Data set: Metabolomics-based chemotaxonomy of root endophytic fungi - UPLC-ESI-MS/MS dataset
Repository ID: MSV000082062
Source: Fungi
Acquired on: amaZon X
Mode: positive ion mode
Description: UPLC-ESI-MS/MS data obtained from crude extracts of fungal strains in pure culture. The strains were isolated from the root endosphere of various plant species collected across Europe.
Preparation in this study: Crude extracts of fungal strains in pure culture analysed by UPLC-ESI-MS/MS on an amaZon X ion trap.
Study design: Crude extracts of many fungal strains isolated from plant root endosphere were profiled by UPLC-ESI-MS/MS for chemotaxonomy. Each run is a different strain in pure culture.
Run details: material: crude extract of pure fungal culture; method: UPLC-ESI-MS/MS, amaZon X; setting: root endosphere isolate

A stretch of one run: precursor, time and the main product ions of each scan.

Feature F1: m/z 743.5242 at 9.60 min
vs [>50%]: 539.1930	569.1860	713.3370	714.3213. s [20-50%]: 509.1495	522.0862	567.1884	723.3378	724.3937	725.2656	726.2872. m [5-20%]: 541.1057	570.1202	715.3392.

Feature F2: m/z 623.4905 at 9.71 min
vs [>50%]: 423.1703	551.1672	569.1648. s [20-50%]: 369.1537	424.1619	477.1243	495.1946	522.0141	522.9219	570.1376	605.2559. m [5-20%]: 523.0773	553.1260	586.1466.

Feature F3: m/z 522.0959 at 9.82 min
vs [>50%]: 507.0303. s [20-50%]: 508.0304. m [5-20%]: 463.0289	479.0202	502.2857	508.9911. w [<5%]: 505.0841.

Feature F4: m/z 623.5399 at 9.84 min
vs [>50%]: 349.1096	522.0325	522.9973. s [20-50%]: 419.1779	469.1726	524.0449. m [5-20%]: 299.1351	369.1518	477.1906	551.1810	604.1349	604.3392	605.1687	621.3555.

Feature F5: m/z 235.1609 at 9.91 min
vs [>50%]: 189.0504	217.0133. s [20-50%]: 173.0602	191.0573	193.0281. m [5-20%]: 135.0740	146.9968	158.0224	159.0563	163.0118	165.0210	174.9662	176.0975	215.0650.

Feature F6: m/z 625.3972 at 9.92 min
vs [>50%]: 349.0931	419.1930	469.1250. m [5-20%]: 192.9194	299.1355	312.9465	326.0486	350.0570	351.1079	420.2539	468.0731	470.0834	606.2084	607.2379.

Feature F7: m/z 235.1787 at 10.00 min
vs [>50%]: 189.0618	191.0767	217.0262. s [20-50%]: 159.0460	173.0529. m [5-20%]: 121.0730	131.1601	135.1109	163.1373	164.9414	176.0368	192.0079	193.0300	220.0750.

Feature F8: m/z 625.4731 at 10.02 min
vs [>50%]: 349.0677	419.1585. s [20-50%]: 393.1469	469.1334	523.0392	586.1619	606.1770	607.1996. m [5-20%]: 420.1401	421.1517	470.1148	522.0032	608.2882	609.2769.

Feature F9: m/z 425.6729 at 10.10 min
vs [>50%]: 244.1369	245.1011	267.1266	285.1677	407.2765. s [20-50%]: 209.1021	227.1682	243.1350	406.3504	408.2916. m [5-20%]: 187.1156	249.0930	268.1443	389.2613.

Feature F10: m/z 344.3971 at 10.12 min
vs [>50%]: 120.1266	163.0407	300.3181. s [20-50%]: 102.1326	186.2345	240.2005. m [5-20%]: 164.0504	184.2268	271.3030	301.9908	325.1066	327.2228	329.9596	331.9830.

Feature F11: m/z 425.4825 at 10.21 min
vs [>50%]: 184.1911	407.2056. s [20-50%]: 267.1342	406.3473	409.2383. m [5-20%]: 185.1715	209.0676	227.1207	241.2725	244.0574	245.0964	249.1012	282.0952	285.1182.

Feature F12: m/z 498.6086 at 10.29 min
vs [>50%]: 480.3411. s [20-50%]: 481.3271. m [5-20%]: 236.0806	457.0703	479.2908	482.3263. w [<5%]: 458.1388.
